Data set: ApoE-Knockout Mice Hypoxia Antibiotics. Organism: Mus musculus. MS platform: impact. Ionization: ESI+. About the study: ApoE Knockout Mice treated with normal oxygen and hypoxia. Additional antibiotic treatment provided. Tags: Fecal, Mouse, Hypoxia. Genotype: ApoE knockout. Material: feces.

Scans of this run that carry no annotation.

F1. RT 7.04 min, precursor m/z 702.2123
strong (>30%): 167.056 184.073 223.064 225.042 285.009 299.061 355.069 356.071 359.028
medium (5-30%): 168.051 207.031 224.064 226.047 227.031 267.001 267.999 268.982 281.050 286.012 297.083 300.061 301.058 301.288 303.018 341.020 343.008 357.068 360.027 361.026 371.098 372.097 373.083 374.078 429.087 430.083 445.126

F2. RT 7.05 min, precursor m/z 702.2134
strong (>30%): 184.072 223.063 285.010 299.061 355.069 356.069 359.029
medium (5-30%): 167.056 224.066 225.043 226.044 239.097 266.997 268.984 281.049 286.008 287.005 300.061 301.060 303.018 341.017 342.019 357.068 358.060 360.028 361.025 371.100 373.078 374.083 429.086 430.089 445.114
weak (<5%): 124.997 297.081 302.053 327.002

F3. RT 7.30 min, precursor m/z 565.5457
strong (>30%): 264.267 265.271 282.280 310.309
medium (5-30%): 95.086 179.037 252.265 266.290 269.149 270.285 274.808 281.295 283.280 287.276 292.302 293.298 294.295 299.305 300.286 301.286 309.327 311.317 312.325 327.336 353.283 406.245 506.512 546.525 550.542
weak (<5%): 254.283 262.248 264.218 282.222 284.292 328.335 530.532

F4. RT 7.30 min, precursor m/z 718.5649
strong (>30%): 184.074 264.268
medium (5-30%): 45.915 86.097 89.062 95.088 121.103 123.114 125.000 131.088 143.006 177.124 185.075 239.237 247.242 252.270 255.281 265.282 272.255 291.208 292.153 336.293 343.208 379.239 391.908 467.828 524.639 537.503 538.514 539.513 577.495 578.520 579.518 613.440 650.568 718.568

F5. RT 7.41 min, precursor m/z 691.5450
strong (>30%): 691.546
medium (5-30%): 87.047 97.100 121.098 133.092 137.134 157.115 184.077 199.081 212.210 226.237 239.229 240.225 243.178 249.209 287.319 313.263 329.256 353.259 355.272 361.258 403.740 447.267 458.288 476.755 547.435 552.343 553.303 571.855 595.714 601.541 653.225 653.332 679.428 689.639
weak (<5%): 689.536

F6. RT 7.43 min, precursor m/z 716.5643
strong (>30%): 184.073 264.266
medium (5-30%): 146.097 233.221 247.242 252.267 253.265 265.271 272.253 282.235 282.280 518.492 536.495 575.506
weak (<5%): 83.087 97.100 115.076 150.132 189.103 204.800 250.253 255.163 263.724 269.250 291.221 331.247 447.777 506.488 537.444 573.476 581.611 606.614 650.560 653.438 663.387 700.550

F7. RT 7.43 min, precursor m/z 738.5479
strong (>30%): 738.548
medium (5-30%): 85.063 86.095 95.086 99.076 116.940 117.091 124.044 124.112 143.109 146.981 164.010 165.094 184.074 194.120 196.161 210.109 265.176 277.840 311.205 331.196 386.204 387.215 447.297 483.299 521.324 595.399 604.079 604.368 657.936 679.457 683.478 727.456 735.477 735.538 736.506

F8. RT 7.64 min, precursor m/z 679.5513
strong (>30%): 184.073 679.550
medium (5-30%): 86.082 115.034 118.093 135.108 141.099 185.076 232.134 244.233 268.263 280.282 282.274 283.253 339.245 360.230 381.278 409.245 446.279 476.312 483.287 495.250 495.289 551.334 552.336 557.319 607.390 635.408 665.231 665.423 670.446 677.440 677.546
weak (<5%): 250.255 608.405 677.498
